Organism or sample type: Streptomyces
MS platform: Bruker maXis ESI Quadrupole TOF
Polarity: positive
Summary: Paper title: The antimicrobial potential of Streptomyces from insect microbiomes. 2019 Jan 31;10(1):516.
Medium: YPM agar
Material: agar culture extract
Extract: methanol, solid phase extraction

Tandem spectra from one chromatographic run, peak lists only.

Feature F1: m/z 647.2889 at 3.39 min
* (647.2934 100.0)
* (647.3628 4.3)

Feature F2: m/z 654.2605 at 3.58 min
* (166.0878 4.1)
* (226.0403 5.6)
* (237.0332 5.0)
* (323.0673 3.5)
* (355.1145 3.7)
* (380.1605 4.5)
* (454.1481 4.8)
* (471.1747 3.6)
* (537.2217 10.4)
* (538.2243 5.5)
* (554.1678 3.7)
* (554.2503 5.6)
* (591.2306 4.6)
* (606.2559 4.3)
* (636.2535 7.7)
* (637.2485 4.6)
* (652.2733 5.7)
* (654.2645 100.0)

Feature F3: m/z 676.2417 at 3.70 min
* (277.0220 2.8)
* (674.2539 5.1)
* (676.2471 100.0)

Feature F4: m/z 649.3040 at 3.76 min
* (646.2641 1.7)
* (647.2930 18.7)
* (649.3095 100.0)

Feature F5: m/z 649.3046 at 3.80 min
* (507.1983 1.9)
* (627.3304 1.4)
* (631.2980 1.5)
* (645.2800 1.6)
* (647.2927 21.6)
* (649.3086 100.0)

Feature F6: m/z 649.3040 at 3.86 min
* (645.2829 2.0)
* (647.2932 64.6)
* (649.3083 100.0)

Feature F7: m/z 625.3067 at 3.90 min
* (467.2018 9.1)
* (491.2462 7.2)
* (508.2665 11.5)
* (525.2999 5.0)
* (581.3170 4.8)
* (587.2756 9.1)
* (588.2785 5.2)
* (590.2722 4.9)
* (605.2848 67.4)
* (606.2870 27.7)
* (607.2976 15.2)
* (608.3027 5.1)
* (609.3099 5.3)
* (622.0281 31.0)
* (623.0328 5.1)
* (623.2970 14.4)
* (625.3113 100.0)

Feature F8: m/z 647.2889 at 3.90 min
* (645.2776 1.1)
* (647.2938 100.0)

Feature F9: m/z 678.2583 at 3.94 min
* (249.1179 4.2)
* (319.0345 4.4)
* (337.0472 5.9)
* (536.1531 5.4)
* (676.2629 11.4)
* (678.2631 100.0)

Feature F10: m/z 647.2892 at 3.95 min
* (647.2938 100.0)
* (647.5618 1.5)

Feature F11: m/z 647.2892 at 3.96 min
* (647.2928 100.0)

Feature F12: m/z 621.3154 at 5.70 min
* (505.2211 6.8)
* (621.3204 100.0)

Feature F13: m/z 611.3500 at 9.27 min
* (299.1613 100.0)
* (300.1652 25.9)
* (301.1669 3.5)
* (317.1721 64.4)
* (318.1747 17.2)
* (319.1777 6.1)
* (339.1541 5.3)

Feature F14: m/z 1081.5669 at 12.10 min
* (159.0942 5.4)
* (226.9521 4.4)
* (274.0860 6.4)
* (359.1721 5.5)
* (387.1685 11.1)
* (496.2528 8.4)
* (500.2545 5.7)
* (829.4072 9.1)
* (942.4875 6.1)
* (1014.5195 4.4)
* (1022.5295 9.4)
* (1023.0375 8.7)
* (1081.5763 100.0)

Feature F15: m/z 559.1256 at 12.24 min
* (207.0328 9.0)
* (208.0332 5.6)
* (216.9408 5.2)
* (223.0651 9.6)
* (224.0650 6.4)
* (267.0017 10.4)
* (268.0000 6.1)
* (281.0522 7.7)
* (282.0530 5.6)
* (283.0505 8.4)
* (355.0688 7.4)
* (356.0685 5.2)
* (357.0672 5.9)
* (559.1296 100.0)

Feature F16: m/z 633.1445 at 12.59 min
* (158.9661 6.5)
* (200.9522 6.4)
* (207.0329 11.5)
* (223.0636 7.7)
* (226.9509 4.6)
* (266.9993 17.1)
* (268.9977 6.8)
* (281.0526 6.8)
* (285.0093 8.9)
* (341.0173 7.2)
* (355.0706 10.8)
* (356.0707 12.2)
* (357.0670 9.8)
* (358.0674 4.8)
* (633.1485 100.0)

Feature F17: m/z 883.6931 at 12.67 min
* (158.9654 4.9)
* (200.9532 4.9)
* (226.9528 10.3)
* (881.7019 22.1)
* (883.7015 100.0)

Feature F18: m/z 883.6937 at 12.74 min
* (200.9519 11.0)
* (226.9532 5.3)
* (881.7079 14.7)
* (883.7004 100.0)

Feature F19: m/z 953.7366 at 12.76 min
* (158.9671 4.6)
* (193.0541 7.6)
* (200.9520 6.7)
* (226.9523 11.4)
* (411.1887 6.1)
* (531.4321 6.3)
* (953.7426 100.0)

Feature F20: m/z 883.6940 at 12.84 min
* (200.9540 4.9)
* (226.9520 3.4)
* (336.9246 3.3)
* (411.1855 9.1)
* (881.7072 31.7)
* (883.7010 100.0)

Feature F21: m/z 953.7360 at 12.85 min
* (158.9683 4.4)
* (226.9537 4.0)
* (297.2970 8.9)
* (315.3084 5.7)
* (411.1863 8.6)
* (445.3326 3.2)
* (953.7441 100.0)

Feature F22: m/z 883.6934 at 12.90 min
* (200.9533 4.8)
* (411.1832 2.6)
* (772.6626 3.6)
* (881.7041 27.1)
* (883.7015 100.0)

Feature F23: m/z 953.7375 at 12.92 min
* (158.9663 2.8)
* (226.9536 3.9)
* (277.1493 2.2)
* (297.2974 4.0)
* (315.3059 2.5)
* (445.3325 2.3)
* (530.4352 2.3)
* (953.7433 100.0)

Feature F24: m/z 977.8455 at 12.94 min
* (226.9503 6.6)
* (907.3472 19.5)
* (908.3539 14.6)
* (909.3518 5.1)
* (977.8527 100.0)

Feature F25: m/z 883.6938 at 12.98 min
* (226.9517 3.3)
* (529.4301 2.6)
* (772.6650 2.7)
* (783.6960 2.6)
* (807.3161 2.2)
* (881.6098 2.7)
* (881.7037 33.2)
* (881.8845 2.5)
* (883.6993 100.0)

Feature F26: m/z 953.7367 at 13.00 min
* (193.0550 1.9)
* (200.9526 3.0)
* (226.9510 3.7)
* (297.3002 1.8)
* (315.3061 2.0)
* (329.3246 1.8)
* (431.2802 2.0)
* (529.4294 3.0)
* (530.4330 2.6)
* (953.7435 100.0)

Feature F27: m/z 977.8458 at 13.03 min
* (200.9541 3.5)
* (226.9541 4.7)
* (572.8615 2.2)
* (938.8616 4.1)
* (939.8685 2.2)
* (977.8535 100.0)

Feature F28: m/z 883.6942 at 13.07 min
* (200.9535 3.8)
* (226.9515 7.0)
* (336.9258 2.5)
* (393.2965 2.4)
* (413.2657 8.4)
* (414.2690 3.2)
* (546.8662 3.0)
* (772.6797 2.4)
* (783.6825 4.5)
* (881.7059 31.8)
* (883.7008 100.0)

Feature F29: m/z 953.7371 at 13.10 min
* (158.9678 1.7)
* (200.9538 2.6)
* (226.9522 6.8)
* (237.0776 1.9)
* (253.0194 2.0)
* (277.1471 1.7)
* (297.2970 5.4)
* (298.3004 3.0)
* (315.3064 1.6)
* (413.2635 1.8)
* (445.3368 2.0)
* (529.4279 2.3)
* (530.4279 1.8)
* (531.4250 1.7)
* (950.8258 2.3)
* (953.7449 100.0)

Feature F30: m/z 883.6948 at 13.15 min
* (158.9662 3.9)
* (200.9532 1.7)
* (226.9516 3.3)
* (881.7031 27.1)
* (883.7003 100.0)
